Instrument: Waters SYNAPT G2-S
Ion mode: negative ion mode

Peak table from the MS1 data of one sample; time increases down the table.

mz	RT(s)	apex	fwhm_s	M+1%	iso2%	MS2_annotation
289.002	125	6.6e3	21	-	-
306.101	125	6.4e3	12	-	-
335.134	125	6.3e3	33	-	-
284.025	125	6.1e3	21	-	-
209.045	125	5.5e3	26	-	-
371.098	125	5.3e3	26	-	-
419.192	125	5.1e3	38	-	-
361.113	125	4.7e3	21	-	-
222.077	125	4.1e3	16	-	-
357.118	125	2.7e3	35	-	-
245.013	130	5.9e6	14	12	6
212.003	130	5.5e6	14	-	-	C8H6NO4S-
165.056	130	2.4e5	14	8	-	C9H9O3-
272.060	130	2.3e5	21	-	-	C11H14NO5S-
275.023	130	1.3e5	12	10	-
258.992	130	7.6e4	30	-	-
132.045	130	5.5e4	14	-	-
119.050	130	4.7e4	21	-	-
525.034	130	3.3e4	14	25	-
350.128	130	2.6e4	17	16	-
179.035	130	2.3e4	26	-	-
135.045	130	2.3e4	21	-	-
308.079	130	2.2e4	26	-	-
527.048	130	1.2e4	21	-	-
333.028	130	1.2e4	21	-	-
315.018	130	1.1e4	17	-	-
463.088	130	9.6e3	21	-	-
195.066	130	4.5e3	30	-	-
172.991	134	3.8e5	17	-	-
239.997	134	1.1e5	21	-	-
215.002	134	1.0e5	17	-	-
160.040	134	8.5e4	17	9	-
364.961	134	3.6e4	17	-	-
266.994	134	2.2e4	14	-	-
252.088	134	2.1e4	14	-	-
543.043	134	1.4e4	30	-	-
317.033	134	8.4e3	17	-	-
375.130	134	6.0e3	17	-	-
279.000	134	5.9e3	30	-	-
278.107	134	5.7e3	17	-	-
461.072	134	5.2e3	22	-	-
270.008	134	4.7e3	42	-	-
320.117	134	4.6e3	12	-	-
178.051	139	5.1e5	22	-	-
295.130	139	4.5e5	14	-	-	C14H19N2O5-
242.013	139	1.8e5	14	-	-
289.039	139	1.0e5	22	-	-
353.034	139	8.7e4	17	15	-
162.056	139	6.2e4	17	-	-
193.035	139	3.2e4	22	-	-
389.182	139	3.2e4	22	-	-
247.028	139	3.0e4	26	-	-
363.166	139	1.8e4	22	-	-
307.086	139	1.6e4	33	-	-
449.109	139	1.2e4	26	-	-
167.036	139	1.1e4	33	-	-
403.161	139	8.7e3	26	-	-
415.080	139	8.6e3	35	-	-
541.030	139	8.4e3	17	-	-
417.176	139	7.6e3	21	22	-
351.019	139	7.1e3	17	-	-
294.101	139	7.1e3	30	-	-
377.145	139	6.8e3	22	-	-
211.061	139	5.0e3	26	-	-
240.981	139	3.9e3	22	-	-
167.071	139	3.9e3	17	-	-
336.112	139	3.3e3	47	-	-
304.086	139	2.6e3	29	-	-
319.140	142	7.6e4	17	14	-
287.023	142	7.0e4	14	-	-
415.161	142	3.4e4	17	21	-
529.066	142	2.3e4	17	26	-
367.013	142	2.1e4	17	-	-
255.066	142	1.7e4	16	-	-
246.992	142	1.6e4	26	10	-
287.056	142	1.4e4	21	-	-
381.013	142	1.3e4	67	20	13
513.128	142	6.4e3	17	-	-
431.192	142	6.1e3	12	-	-
523.146	142	5.5e3	29	-	-
218.997	147	4.2e5	21	6	-	C7H7O6S-
557.134	147	5.0e4	21	-	-
401.182	147	3.8e4	45	20	-
403.197	147	3.3e4	26	-	-
259.028	147	2.4e4	21	-	-
695.177	147	1.9e4	16	-	-
318.102	147	8.4e3	16	-	-
378.160	147	7.4e3	26	-	-
121.030	147	4.1e3	92	-	-
501.166	147	2.5e3	38	-	-
203.002	151	1.4e6	12	-	-	C7H7O5S-
123.045	151	1.6e5	12	-	-	C7H7O2-
153.020	151	1.1e5	17	-	-	C7H5O4-
293.016	151	4.5e4	12	-	-
513.071	151	3.7e4	17	24	7
109.030	151	1.6e4	17	-	-
290.107	151	1.2e4	17	-	-
135.009	151	9.5e3	12	-	-
257.013	151	6.8e3	24	-	-
306.102	151	6.1e3	21	-	-
429.214	151	5.5e3	17	-	-
559.113	151	3.5e3	33	-	-
401.147	151	3.0e3	29	-	-
243.124	151	3.0e3	29	-	-
535.053	151	3.0e3	16	-	-
433.114	154	7.5e4	16	-	-
172.098	154	7.3e4	26	-	-
130.088	154	4.1e4	26	-	-
201.114	154	2.9e4	12	-	-
397.151	154	9.8e3	16	-	-
215.093	154	4.8e3	16	-	-
445.078	159	4.0e5	13	-	-
269.046	159	2.6e5	21	13	-	C15H9O5-
543.045	159	9.4e4	17	-	-
306.995	159	4.9e4	13	-	-
175.025	159	3.3e4	17	-	-
347.135	159	1.8e4	29	-	-
371.134	159	1.2e4	29	-	-
227.129	159	1.0e4	13	-	-
317.124	159	9.2e3	21	-	-
364.140	159	5.1e3	16	-	-
187.007	163	2.9e5	12	-	-
165.056	163	2.2e4	22	-	-
405.213	163	1.4e4	17	-	-
334.133	163	8.9e3	25	-	-
549.161	163	7.3e3	21	-	-
545.060	163	6.3e3	24	-	-
376.143	163	5.2e3	41	-	-
441.177	163	2.8e3	38	-	-
349.003	168	3.6e5	13	13	-
399.166	168	3.7e4	17	21	-
351.017	168	2.4e4	17	17	5
299.056	168	2.3e4	17	-	-
271.062	168	1.6e4	21	16	-
345.156	168	1.5e4	24	20	-
625.141	168	1.3e4	22	-	-
199.997	168	9.3e3	24	12	-
264.091	168	7.8e3	22	-	-
519.115	168	5.3e3	17	-	-
363.075	168	4.1e3	17	-	-
373.150	168	3.9e3	22	-	-
241.051	168	3.4e3	33	-	-
289.075	168	2.6e3	33	-	-
647.125	168	2.6e3	24	-	-
218.906	168	2.5e3	112	-	-
212.002	171	9.6e4	17	-	-	C8H6NO4S-
171.103	171	1.2e4	13	-	-
348.149	171	1.1e4	12	-	-
378.159	171	8.8e3	21	35	-
147.045	171	8.6e3	34	-	-
541.029	171	7.2e3	17	-	-
521.131	171	6.3e3	38	-	-
359.135	171	6.2e3	38	-	-
499.149	171	6.0e3	38	-	-
132.045	171	5.7e3	16	-	-
375.166	171	5.6e3	21	-	-
392.138	171	5.5e3	25	-	-
285.007	171	4.3e3	29	-	-
336.859	171	4.2e3	112	-	-
292.123	171	3.8e3	24	-	-
349.151	176	1.6e5	16	-	-
242.140	176	7.3e4	16	12	-
240.124	176	3.1e4	16	-	-
306.138	176	2.5e4	21	-	-
217.108	176	2.1e4	16	-	-
109.029	176	9.9e3	21	-	-
362.089	176	9.1e3	17	-	-
427.198	176	8.4e3	16	-	-
360.148	176	5.8e3	16	-	-
291.000	176	5.4e3	24	-	-
199.098	176	4.7e3	29	-	-
404.200	176	4.3e3	16	-	-
360.074	176	4.3e3	24	-	-
555.045	176	3.6e3	46	-	-
287.150	176	2.8e3	59	-	-
321.011	180	5.3e4	12	-	-
153.019	180	5.2e4	21	7	11
380.175	180	3.9e4	21	-	-
121.030	180	2.8e4	17	-	-
216.910	180	2.6e4	119	-	-
449.109	180	8.9e3	17	-	-
397.150	180	6.0e3	21	-	-
135.009	180	4.7e3	21	-	-
465.105	180	3.7e3	29	-	-
273.077	180	3.2e3	21	-	-
172.098	183	3.0e5	16	-	-
320.118	183	6.8e4	24	-	-
219.124	183	4.7e4	16	-	-
376.144	183	1.2e4	17	-	-
309.101	183	1.2e4	16	-	-
259.029	183	6.2e3	33	-	-
431.192	183	4.2e3	16	-	-
379.012	183	3.7e3	16	-	-
285.040	183	3.2e3	16	-	-
429.177	183	2.7e3	24	-	-
417.119	188	8.5e5	13	-	-
361.150	188	5.3e4	17	16	-
345.119	188	2.2e4	29	-	-
175.025	188	2.1e4	21	-	-
113.024	188	1.4e4	21	-	-
